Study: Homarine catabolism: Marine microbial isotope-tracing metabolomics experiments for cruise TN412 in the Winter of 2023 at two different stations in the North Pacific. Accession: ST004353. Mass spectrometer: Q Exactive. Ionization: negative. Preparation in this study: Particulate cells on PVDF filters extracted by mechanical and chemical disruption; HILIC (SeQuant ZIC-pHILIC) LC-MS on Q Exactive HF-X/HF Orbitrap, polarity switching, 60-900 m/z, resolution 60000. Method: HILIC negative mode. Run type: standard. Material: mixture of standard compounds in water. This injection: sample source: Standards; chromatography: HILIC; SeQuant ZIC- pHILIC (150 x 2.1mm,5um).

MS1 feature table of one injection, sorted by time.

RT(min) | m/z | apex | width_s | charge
24.71 | 121.028 | 1.6e5 | 51 | -
24.71 | 143.107 | 1.3e5 | 27 | -
24.71 | 115.003 | 5.9e4 | 22 | -
24.71 | 211.912 | 5.4e4 | 6 | -
24.71 | 85.998 | 4.4e4 | 23 | -
24.71 | 95.032 | 3.6e4 | 12 | -
24.72 | 226.054 | 1.6e5 | 83 | -
24.72 | 80.916 | 1.2e5 | 32 | -
24.72 | 138.913 | 6.4e4 | 7 | -
24.72 | 181.061 | 5.6e4 | 17 | -
24.72 | 184.036 | 5.2e4 | 22 | -
24.72 | 162.041 | 4.9e4 | 7 | -
24.72 | 111.008 | 3.7e4 | 8 | -
24.74 | 61.017 | 4.0e5 | 7 | -
24.74 | 110.043 | 3.1e5 | 65 | -
24.74 | 126.019 | 2.3e5 | 64 | -
24.74 | 127.014 | 2.1e5 | 17 | -
24.74 | 141.000 | 9.1e4 | 117 | -
24.74 | 188.954 | 7.1e4 | 19 | -
24.75 | 100.039 | 2.9e5 | 65 | -
24.75 | 214.081 | 1.1e5 | 9 | -
24.75 | 183.040 | 6.5e4 | 33 | -
24.75 | 61.005 | 5.8e4 | 9 | -
24.75 | 175.025 | 4.9e4 | 24 | -
24.75 | 265.910 | 4.4e4 | 8 | -
24.77 | 107.011 | 6.7e4 | 35 | -
24.77 | 75.019 | 4.9e4 | 21 | -
24.77 | 114.055 | 4.3e4 | 7 | -
24.78 | 82.040 | 4.5e5 | 19 | -
24.78 | 112.039 | 3.0e5 | 66 | -
24.78 | 198.078 | 5.4e4 | 24 | -
24.78 | 113.023 | 5.3e4 | 23 | -
24.78 | 128.009 | 5.1e4 | 13 | -
24.80 | 84.008 | 4.4e5 | 66 | -
24.80 | 157.015 | 3.4e5 | 211 | -
24.80 | 116.034 | 1.9e5 | 59 | -
24.80 | 125.054 | 5.5e4 | 11 | -
24.80 | 236.079 | 4.4e4 | 13 | -
24.80 | 71.024 | 4.4e4 | 7 | -
24.80 | 202.062 | 4.2e4 | 17 | -
